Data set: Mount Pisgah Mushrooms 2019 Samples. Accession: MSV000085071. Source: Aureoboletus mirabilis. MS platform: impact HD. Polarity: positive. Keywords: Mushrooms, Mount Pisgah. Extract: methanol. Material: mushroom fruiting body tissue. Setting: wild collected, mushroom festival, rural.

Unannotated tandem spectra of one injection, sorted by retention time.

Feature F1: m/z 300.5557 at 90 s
Large at m/z 185.0785	298.0348	242.0420.
Medium at m/z 125.9998	170.0541	144.0572	270.0399	149.0006	136.0411	229.0715	217.0808	127.0056	176.9993	186.0835.

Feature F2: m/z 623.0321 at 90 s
Large at m/z 623.0325	540.0033.
Medium at m/z 477.9857	558.0144	393.9635	455.9818	475.9880	415.9671.
Small at m/z 331.9460	413.9692	541.0045	351.9489	289.9305	457.9771.

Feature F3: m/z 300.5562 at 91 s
Large at m/z 185.0785	298.0346	125.9997	242.0423.
Medium at m/z 144.0579	149.0007	170.0542	270.0378	127.0064	176.9982	229.0713	280.0241	186.0843.
Small at m/z 201.1058.

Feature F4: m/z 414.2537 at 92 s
Large at m/z 311.1855	279.1576.
Medium at m/z 95.0319	370.2614	309.1165	312.1891	338.2345	237.1454.
Small at m/z 127.0081	371.2650	144.0581	280.1617	368.1914	185.0790.

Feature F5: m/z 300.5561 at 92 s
Large at m/z 185.0783	298.0358	242.0424	125.9996.
Medium at m/z 149.0015	170.0537	144.0572	270.0371	176.9985	150.0070	229.0723	127.0071	299.0396	252.0258.

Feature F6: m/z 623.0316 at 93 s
Large at m/z 623.0314	540.0030.
Medium at m/z 477.9856	558.0146	475.9895	393.9631	455.9814	331.9443	415.9670.
Small at m/z 541.0051	413.9724	289.9319	478.9772	351.9511.

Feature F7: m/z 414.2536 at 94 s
Large at m/z 311.1849.
Medium at m/z 279.1569	370.2615	95.0318	309.1154	312.1889	338.2339	237.1452.
Small at m/z 144.0570	371.2656	127.0075	280.1606	368.1922	293.1727.

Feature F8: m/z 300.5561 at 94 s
Large at m/z 185.0786	242.0434	126.0001	298.0367.
Medium at m/z 170.0545	149.0010	144.0581	270.0398	127.0072	229.0711	186.0829	176.9972	150.0081.
Small at m/z 299.0395.

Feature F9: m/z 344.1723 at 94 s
Large at m/z 130.0255	185.0792.
Medium at m/z 84.0152	245.0599	144.0543	162.0551	86.0665	125.9976	239.1600	127.0070	195.0592	241.0656	217.0772	168.0472.

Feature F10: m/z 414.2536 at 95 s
Large at m/z 311.1857	370.2617.
Medium at m/z 279.1577	95.0322	309.1157	312.1885	338.2351	127.0074.
Small at m/z 144.0578	280.1602	237.1427	371.2647	185.0806	293.1732.

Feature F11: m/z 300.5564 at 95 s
Large at m/z 185.0784	298.0341	125.9995.
Medium at m/z 242.0424	144.0577	270.0386	149.0004	170.0541	127.0070	252.0269	229.0715	176.9983	269.0278	243.0485.

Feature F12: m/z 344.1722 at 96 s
Large at m/z 130.0256	185.0796	125.9997.
Medium at m/z 245.0589	84.0141	144.0550	86.0673	239.1604	241.0678	162.0552	127.0081	168.0432	215.1205	195.0594.

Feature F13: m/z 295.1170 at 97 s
Large at m/z 120.0553.
Medium at m/z 84.0146	186.0719	166.0654.
Small at m/z 121.0581	103.0266	232.0809	131.0249	130.0253	149.0369	136.0513	107.0223	278.0891	187.0764.

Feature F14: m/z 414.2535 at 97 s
Large at m/z 311.1856	95.0320.
Medium at m/z 279.1577	370.2625	309.1151	312.1896	338.2335	144.0565	127.0070	237.1429.
Small at m/z 185.0779	293.1741	368.1911	310.1201.

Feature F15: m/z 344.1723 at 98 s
Large at m/z 130.0257	245.0588.
Medium at m/z 185.0778	144.0555	86.0674	127.0074	84.0154	125.9989	162.0550	147.0526	215.1218	168.0442	195.0566	239.1597.

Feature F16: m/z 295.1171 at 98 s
Large at m/z 120.0552.
Medium at m/z 186.0721	84.0148	166.0653.
Small at m/z 103.0261	232.0807	121.0589	131.0257	136.0521	130.0256	107.0224	149.0369	278.0886	187.0751.

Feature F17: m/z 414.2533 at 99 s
Large at m/z 311.1853	309.1161.
Medium at m/z 279.1581	95.0316	370.2619	312.1877	338.2320	144.0580	368.1905	127.0080.
Small at m/z 136.0377	237.1456	280.1629	291.1042.

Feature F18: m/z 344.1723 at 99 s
Large at m/z 130.0256.
Medium at m/z 84.0143	185.0796	245.0592	144.0559	125.9988	168.0445	195.0562	86.0663	215.1210	198.0955	239.1615	162.0559	241.0649.

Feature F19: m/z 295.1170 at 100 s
Large at m/z 120.0552.
Medium at m/z 84.0146	186.0719	166.0655.
Small at m/z 103.0268	232.0804	131.0248	121.0587	130.0253	107.0223	149.0380	136.0511	278.0899	187.0750.

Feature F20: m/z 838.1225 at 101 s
Large at m/z 622.0287.
Medium at m/z 217.0806	144.0578	623.0314.
Small at m/z 624.0319	145.0613	218.0831	540.0001	638.0764.

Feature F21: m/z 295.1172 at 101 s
Large at m/z 120.0552.
Medium at m/z 84.0147	186.0719.
Small at m/z 166.0653	103.0265	232.0811	121.0589	136.0510	107.0219	131.0251	130.0253	149.0378	278.0931	187.0759.

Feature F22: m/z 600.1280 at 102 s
Large at m/z 538.1260	479.0492	556.1365.
Medium at m/z 539.1288	185.0792	453.0685	301.0168	127.0074	557.1392	512.1450	480.0525	423.0597	497.0608	451.0532.

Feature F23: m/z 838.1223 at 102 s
Large at m/z 622.0283.
Medium at m/z 217.0796	623.0307	144.0577.
Small at m/z 218.0850	145.0595	624.0324.

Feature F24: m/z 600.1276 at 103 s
Large at m/z 538.1249	479.0496	556.1364.
Medium at m/z 185.0782	539.1282	301.0168	480.0533	127.0079	512.1445	453.0690	423.0585	557.1393	497.0612	451.0551.

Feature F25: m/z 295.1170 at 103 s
Large at m/z 120.0550.
Medium at m/z 84.0148	136.0523	186.0718	103.0269.
Small at m/z 166.0652	121.0588	232.0802	131.0243	278.0895	149.0389	107.0228	93.0411	130.0256.

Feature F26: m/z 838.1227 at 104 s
Large at m/z 622.0292.
Medium at m/z 217.0804	144.0579	623.0310.
Small at m/z 218.0844	624.0321	145.0606	539.9969.

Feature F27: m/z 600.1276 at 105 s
Large at m/z 538.1247	479.0497	556.1362.
Medium at m/z 185.0789	539.1283	301.0167	480.0540	127.0075	557.1390	453.0718	512.1440	423.0565	497.0611	405.0463.

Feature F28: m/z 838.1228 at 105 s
Large at m/z 622.0289.
Medium at m/z 217.0800	144.0575	623.0340.
Small at m/z 145.0618	218.0822	624.0248	556.1290.

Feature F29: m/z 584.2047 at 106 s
Large at m/z 325.0889	259.1141.
Medium at m/z 454.1366	147.0354	231.0284	326.0922	177.0130	144.0574	437.1461	181.0257	566.1902	149.0508	379.1010	199.0536.

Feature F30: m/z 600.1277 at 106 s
Large at m/z 538.1251	556.1359	479.0508.
Medium at m/z 539.1293	185.0782	453.0694	301.0147	127.0078	557.1391	480.0542	512.1454	423.0584	497.0632	451.0548.

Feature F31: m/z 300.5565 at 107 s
Large at m/z 185.0789	242.0423	125.9994	298.0363.
Medium at m/z 149.0004	270.0400	170.0540	229.0719	150.0086	127.0073	186.0841	176.9980	144.0577	299.0407.

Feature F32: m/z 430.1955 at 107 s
Large at m/z 327.1269	309.1166.
Medium at m/z 144.0577	386.2031	328.1296	310.1194	127.0079	217.0800	291.1035	368.1916.
Small at m/z 387.2063	353.1082	343.1227	335.0951.

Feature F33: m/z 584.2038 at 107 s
Large at m/z 325.0891	259.1151.
Medium at m/z 231.0271	454.1374	147.0357	566.1938	437.1424	177.0138	327.0847	149.0522	326.0919	209.1223	185.0757	144.0579.

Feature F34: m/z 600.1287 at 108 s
Large at m/z 538.1256	479.0510	556.1364.
Medium at m/z 185.0788	301.0169	539.1279	480.0534	512.1451	557.1385	127.0078	453.0705	423.0594	497.0616	405.0472.

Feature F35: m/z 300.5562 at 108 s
Large at m/z 185.0791	126.0001	242.0428	298.0352.
Medium at m/z 149.0009	270.0399	170.0542	127.0069	229.0712	176.9983	150.0077	186.0838.
Small at m/z 299.0390	271.0436.

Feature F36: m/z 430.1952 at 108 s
Large at m/z 327.1270	309.1159.
Medium at m/z 386.2023	144.0575	328.1298	310.1192	127.0070.
Small at m/z 291.1047	368.1936	353.1083	217.0808	124.9923	387.2063	329.1248.

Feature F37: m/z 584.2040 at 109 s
Large at m/z 325.0893	259.1150.
Medium at m/z 147.0363	454.1360	231.0268	326.0911	379.1021	177.0117	254.0476	437.1471	149.0524.
Small at m/z 209.1220	566.1935	293.0883.

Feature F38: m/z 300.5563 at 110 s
Large at m/z 185.0788	125.9999	298.0350	242.0423.
Medium at m/z 170.0543	270.0383	149.0005	186.0829	229.0718	150.0078	127.0071	176.9981.
Small at m/z 243.0462	269.0314.

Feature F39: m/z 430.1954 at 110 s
Large at m/z 327.1274	309.1161.
Medium at m/z 386.2041	328.1299	127.0076	310.1182	144.0584.
Small at m/z 291.1036	353.1072	368.1907	387.2049	343.1246	124.9923	217.0790.

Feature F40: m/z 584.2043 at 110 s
Large at m/z 325.0890.
Medium at m/z 259.1141	147.0357	231.0269	149.0522	454.1360	326.0919	437.1480	293.0850	181.0292.
Small at m/z 566.1977	327.0884	177.0128	209.1225.

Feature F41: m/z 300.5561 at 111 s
Large at m/z 185.0788	242.0424	298.0353	125.9998.
Medium at m/z 270.0386	149.0010	170.0539	176.9982	127.0069	186.0826	229.0731	150.0085	299.0382.
Small at m/z 269.0298.

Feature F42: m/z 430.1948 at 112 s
Large at m/z 327.1267	309.1157.
Medium at m/z 386.2043	328.1291	310.1190	127.0076.
Small at m/z 291.1035	387.2069	368.1893	329.1257	353.1065	343.1238	144.0573	371.1194.

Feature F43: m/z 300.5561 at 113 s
Large at m/z 185.0788	298.0354	242.0424	125.9997.
Medium at m/z 270.0383	149.0011	170.0544	229.0719	176.9978	127.0062	186.0842	150.0076	269.0320.
Small at m/z 252.0273.

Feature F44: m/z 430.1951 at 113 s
Large at m/z 327.1270	309.1152.
Medium at m/z 386.2029	328.1295	127.0079	310.1197	291.1049.
Small at m/z 387.2068	368.1919	329.1257	343.1216	353.1069	311.1146	124.9924.

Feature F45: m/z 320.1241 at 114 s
Large at m/z 185.0786	127.0067	276.1320	126.0001.
Medium at m/z 186.0855	188.0508	279.1044	247.1292	120.0549	307.1019	265.1397	269.0324	164.9559	224.1057.

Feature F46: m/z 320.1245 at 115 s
Large at m/z 185.0783.
Medium at m/z 276.1305	125.9987	127.0070	188.0511	186.0840	210.0864.
Small at m/z 279.1045	124.9919	247.1310	200.9808	309.1143	238.0906	184.0699.

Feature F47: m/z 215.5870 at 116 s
Large at m/z 144.0577.
Medium at m/z 127.0079	151.0098	186.0859	203.0473	165.0269.
Small at m/z 191.0443	125.9998	145.0611	177.0268	204.0543	124.9908	169.0545	91.0253.

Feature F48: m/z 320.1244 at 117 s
Large at m/z 185.0789.
Medium at m/z 276.1330	127.0092	188.0535	186.0830	125.9993	210.0886	247.1293	238.0880	124.9934.
Small at m/z 307.1004	298.1269	184.0700	123.0546.

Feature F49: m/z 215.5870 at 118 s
Large at m/z 144.0578	127.0084.
Medium at m/z 165.0271	151.0103	191.0446	203.0470	125.9982	204.0540	177.0262	186.0856.
Small at m/z 189.0287	190.0373	164.0196	143.0497.

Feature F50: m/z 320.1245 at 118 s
Large at m/z 185.0786	125.9998.
Medium at m/z 127.0071	276.1288	210.0880	124.9922	238.0905	188.0542	186.0834	151.0536	247.1329	279.1020	229.0775	307.0986.

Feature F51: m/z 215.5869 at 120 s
Large at m/z 144.0576	127.0077.
Medium at m/z 165.0269	203.0464	151.0103	186.0854	191.0449	177.0286	164.0186	204.0525	189.0288	125.9993	185.0776	190.0364.

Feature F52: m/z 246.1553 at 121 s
Large at m/z 84.9989.
Medium at m/z 86.0669	246.1541.
Small at m/z 144.0786	187.0779	86.0006	201.0447	84.0538	127.0062	229.0493	91.0248	107.0567	120.0560	188.0858.

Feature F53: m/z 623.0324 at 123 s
Large at m/z 623.0325	540.0037.
Medium at m/z 477.9861	558.0158	475.9883	393.9635	455.9833	415.9642	541.0050	413.9695.
Small at m/z 331.9437	457.9771	351.9509	269.9249.

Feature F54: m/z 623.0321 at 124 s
Large at m/z 623.0319	540.0027.
Medium at m/z 477.9843	558.0140	455.9829	393.9641	475.9893.
Small at m/z 541.0095	415.9667	413.9709	331.9442	351.9510	289.9312	353.9461.

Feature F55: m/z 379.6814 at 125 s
Large at m/z 136.0523	144.0574	218.0493.
Medium at m/z 182.0260	129.0778	361.1309	172.0404	182.0630	145.0606	200.0369.
Small at m/z 119.0226	219.0515	156.0463	137.0551.

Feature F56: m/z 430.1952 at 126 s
Large at m/z 327.1272	309.1157.
Medium at m/z 386.2031	328.1295	310.1184	127.0074	291.1043.
Small at m/z 368.1920	124.9916	387.2061	343.1224	329.1259	311.1134	353.1096.

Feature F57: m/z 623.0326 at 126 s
Large at m/z 623.0325	540.0044.
Medium at m/z 558.0151	477.9842	455.9827	393.9646	475.9885	413.9699	415.9657.
Small at m/z 541.0095	351.9518	331.9448	457.9808	373.9553.

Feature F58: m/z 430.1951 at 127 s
Large at m/z 327.1271	309.1159.
Medium at m/z 386.2032	328.1304	310.1188	127.0078	291.1046.
Small at m/z 368.1924	387.2078	329.1249	124.9916	343.1230	311.1124	353.1074.

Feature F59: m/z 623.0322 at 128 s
Large at m/z 623.0319	540.0025.
Medium at m/z 477.9861	558.0140	393.9647	455.9826	415.9662	475.9890.
Small at m/z 413.9707	331.9427	541.0071	351.9501	289.9307	353.9468.

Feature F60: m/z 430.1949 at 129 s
Large at m/z 327.1269	309.1155.
Medium at m/z 386.2025	328.1296	310.1183	127.0078	291.1034.
Small at m/z 387.2058	368.1911	329.1257	343.1231	124.9916	311.1149	353.1068.

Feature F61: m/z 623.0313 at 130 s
Large at m/z 623.0317	540.0032.
Medium at m/z 477.9849	558.0154	475.9906	393.9637	455.9852.
Small at m/z 413.9703	415.9651	331.9443	541.0104	351.9526	289.9301.

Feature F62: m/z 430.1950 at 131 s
Large at m/z 327.1271	309.1159.
Medium at m/z 386.2027	328.1302	310.1185	127.0075	291.1039.
Small at m/z 368.1916	124.9916	387.2065	343.1227	329.1268	311.1140	353.1066.

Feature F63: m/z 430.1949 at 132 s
Large at m/z 327.1270	309.1154.
Medium at m/z 386.2029	328.1301	310.1190	127.0073	291.1041.
Small at m/z 387.2061	368.1914	329.1266	343.1223	124.9921	311.1143	292.1068.

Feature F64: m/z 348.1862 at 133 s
Large at m/z 200.1100	171.1286	86.0669	72.0494.
Medium at m/z 150.0369	130.0250	185.0808	84.0142	144.0564	88.0824	249.1134	217.1384	199.1633	241.0667.

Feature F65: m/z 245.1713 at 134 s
Large at m/z 84.9990	86.0671.
Medium at m/z 201.0492	127.0087.
Small at m/z 123.0549	169.0666	120.0561	144.0802	84.0514	129.0543	174.0352	118.0388	187.0769	105.0430.

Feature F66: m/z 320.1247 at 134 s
Large at m/z 185.0788.
Medium at m/z 127.0077	276.1326	125.9994	124.9911	186.0845	279.1025	210.0890	86.0676	224.1049	247.1279	238.0870	307.0989.
Small at m/z 265.1423.

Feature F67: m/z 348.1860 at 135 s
Large at m/z 171.1288	200.1097	72.0494	86.0671.
Medium at m/z 144.0574	130.0257	150.0364	84.0148	217.1369	241.0664	88.0826	133.0080	185.0780	199.1637.

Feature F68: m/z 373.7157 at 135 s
Large at m/z 298.0594	354.0516	242.0660.
Medium at m/z 269.1174	157.1125	86.0676	129.0780	355.0554	185.1083	186.1048	299.0627	326.0567	251.1078	328.1958.

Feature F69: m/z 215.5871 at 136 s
Large at m/z 127.0077	151.0108	165.0272	203.0458.
Medium at m/z 191.0445	177.0284	204.0521	186.0867	144.0580	189.0291	164.0190	125.9997	190.0367	124.9920.

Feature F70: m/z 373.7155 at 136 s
Large at m/z 298.0585	354.0518	242.0663.
Medium at m/z 269.1176	129.0784	86.0667	157.1115	186.1046	251.1060	355.0560	299.0613	84.0508.
Small at m/z 326.0590	185.1110.

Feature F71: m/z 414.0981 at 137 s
Large at m/z 136.0379	162.0196	281.0863.
Medium at m/z 185.0792	361.1008	309.1156	302.0236.
Small at m/z 332.0628	368.1899	282.0882	137.0398	125.9990	127.0070	186.0849.

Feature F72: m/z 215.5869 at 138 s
Large at m/z 127.0076	151.0098	165.0275	203.0459.
Medium at m/z 191.0450	204.0529	186.0868	177.0283	164.0191	144.0576	189.0300	190.0364	125.9991	124.9916.

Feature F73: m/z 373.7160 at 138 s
Large at m/z 298.0589	354.0523	86.0667	157.1116	129.0777	242.0658.
Medium at m/z 269.1187	186.1045	299.0612	185.1093	355.0540	84.0515	199.1629	141.0786.

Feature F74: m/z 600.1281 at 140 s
Large at m/z 538.1254	556.1371	479.0505	453.0689	512.1447.
Medium at m/z 539.1288	127.0079	185.0782	557.1400	480.0536	301.0168	423.0583	497.0625	454.0727.

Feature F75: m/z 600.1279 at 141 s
Large at m/z 538.1254	556.1368	479.0507	453.0703	512.1449.
Medium at m/z 539.1288	557.1392	127.0077	185.0792	423.0597	301.0153	480.0555	513.1477	454.0719.

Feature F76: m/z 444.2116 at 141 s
Large at m/z 309.1158	341.1434.
Medium at m/z 400.2196	310.1189	342.1471	291.1040	368.1922	127.0079.
Small at m/z 323.1313	401.2219	124.9923	311.1177	357.1392	343.1443.

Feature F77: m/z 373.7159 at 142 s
Large at m/z 298.0599	354.0520	242.0666.
Medium at m/z 86.0671	129.0773	157.1117	269.1184	326.0566	330.2086	299.0617	355.0552	186.1044.
Small at m/z 328.1956	185.1087.

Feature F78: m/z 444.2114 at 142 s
Large at m/z 309.1153	341.1435.
Medium at m/z 400.2196	342.1466	310.1187	291.1042	127.0073	368.1917.
Small at m/z 323.1320	124.9920	401.2226	343.1442	311.1145	357.1398.

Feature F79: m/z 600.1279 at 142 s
Large at m/z 538.1259	556.1364	479.0509	453.0697	512.1460.
Medium at m/z 539.1295	557.1395	480.0526	127.0072	301.0165	423.0591	185.0788	497.0592	451.0544.

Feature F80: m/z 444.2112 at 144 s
Large at m/z 341.1436	309.1159.
Medium at m/z 400.2191	342.1462	310.1187	291.1046	127.0075	368.1917.
Small at m/z 323.1326	401.2218	311.1142	343.1421	124.9927	357.1401.

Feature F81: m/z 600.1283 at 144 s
Large at m/z 538.1252	556.1364	479.0498	453.0699	512.1450.
Medium at m/z 127.0077	557.1397	539.1282	301.0168	480.0537	423.0596	185.0785	497.0614	451.0549.

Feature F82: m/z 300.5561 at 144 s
Large at m/z 185.0788	125.9998	298.0347.
Medium at m/z 242.0425	270.0385	170.0541	149.0005	150.0079	127.0076	186.0843	176.9983	229.0719	143.0955	271.0467.

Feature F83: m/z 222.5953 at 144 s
Large at m/z 127.0077.
Medium at m/z 186.0864	185.0789	125.9996	165.0264	164.0187	151.0102	203.0458	124.9917	177.0283	191.0452	119.0596	91.0252	170.0538.

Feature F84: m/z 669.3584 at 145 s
Large at m/z 209.1225	237.1190	669.3568	336.1928	318.1804.
Medium at m/z 110.0450	449.2840	238.1197	164.0976	161.0708	144.0432	210.1261	337.1975	564.3114.

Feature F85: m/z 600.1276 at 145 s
Large at m/z 538.1256	556.1362	479.0504	453.0703	512.1453.
Medium at m/z 127.0077	539.1282	557.1398	301.0165	480.0526	423.0586	185.0788	451.0553	497.0605.

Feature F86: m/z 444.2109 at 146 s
Large at m/z 341.1432	309.1156.
Medium at m/z 400.2193	342.1469	310.1190	127.0076	291.1047.
Small at m/z 368.1916	323.1313	401.2222	343.1429	357.1402	124.9920	311.1149.

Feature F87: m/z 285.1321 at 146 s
Large at m/z 93.0411	84.0147	130.0254.
Medium at m/z 170.0756	91.0253	121.0396	95.0575	139.0512	110.0699	180.0612	168.0597	111.0533.
Small at m/z 129.0776	216.0839.

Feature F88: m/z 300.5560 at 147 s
Large at m/z 185.0788	125.9996	298.0352	242.0421.
Medium at m/z 270.0389	149.0008	170.0537	150.0080	127.0072	186.0849	176.9980	143.0949	229.0722	269.0307.

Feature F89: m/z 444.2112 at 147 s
Large at m/z 341.1433	309.1157.
Medium at m/z 400.2190	342.1465	310.1184	291.1045.
Small at m/z 127.0078	323.1314	401.2221	343.1435	368.1920	357.1395	367.1240	124.9921.

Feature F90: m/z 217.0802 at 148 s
Large at m/z 158.0620	144.0578	184.0434	130.0405	173.0870.
Medium at m/z 145.0538	171.0712	154.0428	155.0394	146.0737	199.0685	156.0500	143.0491	131.0481.

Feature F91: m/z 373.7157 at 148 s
Large at m/z 157.1119	129.0779	86.0672	186.1043.
Medium at m/z 298.0598	185.1094	106.0233	269.1185	84.0514	354.0521	326.1727	242.0671	225.1177	141.0782.
